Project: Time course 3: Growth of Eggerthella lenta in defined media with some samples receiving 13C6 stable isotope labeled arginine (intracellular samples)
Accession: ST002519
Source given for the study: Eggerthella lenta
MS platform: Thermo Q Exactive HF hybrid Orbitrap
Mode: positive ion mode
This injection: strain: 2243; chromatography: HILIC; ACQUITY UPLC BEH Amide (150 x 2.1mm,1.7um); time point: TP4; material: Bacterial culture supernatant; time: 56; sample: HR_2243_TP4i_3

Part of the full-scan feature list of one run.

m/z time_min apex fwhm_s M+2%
105.0700 7.64 1.3e5 15 -
430.0077 7.64 4.6e4 4 -
116.0638 7.65 3.8e5 4 -
196.1593 7.65 1.0e5 17 -
206.1037 7.65 8.5e4 7 -
158.0195 7.65 8.3e4 25 -
64.0160 7.66 6.3e5 7 -
362.9267 7.66 6.2e5 5 -
430.9144 7.66 4.1e5 5 -
294.9393 7.66 3.9e5 5 -
246.1160 7.66 3.6e5 7 -
498.9018 7.66 2.5e5 4 -
218.1517 7.66 2.3e5 5 -
566.8895 7.66 1.8e5 4 -
207.1071 7.66 1.7e5 7 -
362.0203 7.66 1.5e5 5 -
245.1129 7.66 1.4e5 6 -
223.1303 7.66 1.0e5 8 -
165.0550 7.66 8.8e4 8 -
234.0347 7.66 8.6e4 8 -
220.1675 7.66 8.1e4 4 -
634.8765 7.66 7.1e4 3 -
235.0382 7.66 6.6e4 4 -
702.8638 7.66 6.3e4 4 -
140.0684 7.66 5.2e4 8 -
573.0615 7.66 4.5e4 3 -
298.0253 7.67 5.2e5 4 -
116.0801 7.67 2.6e5 4 -
230.0377 7.67 2.5e5 4 -
431.9847 7.67 2.1e5 5 -
501.9877 7.67 1.7e5 4 -
366.0128 7.67 1.6e5 4 -
434.0004 7.67 1.4e5 4 -
98.0602 7.67 1.3e5 10 -
499.9724 7.67 1.2e5 5 -
567.9595 7.67 8.4e4 5 -
268.0978 7.67 7.7e4 5 -
569.9750 7.67 7.7e4 4 -
185.1149 7.67 6.4e4 5 -
120.0929 7.67 6.1e4 6 -
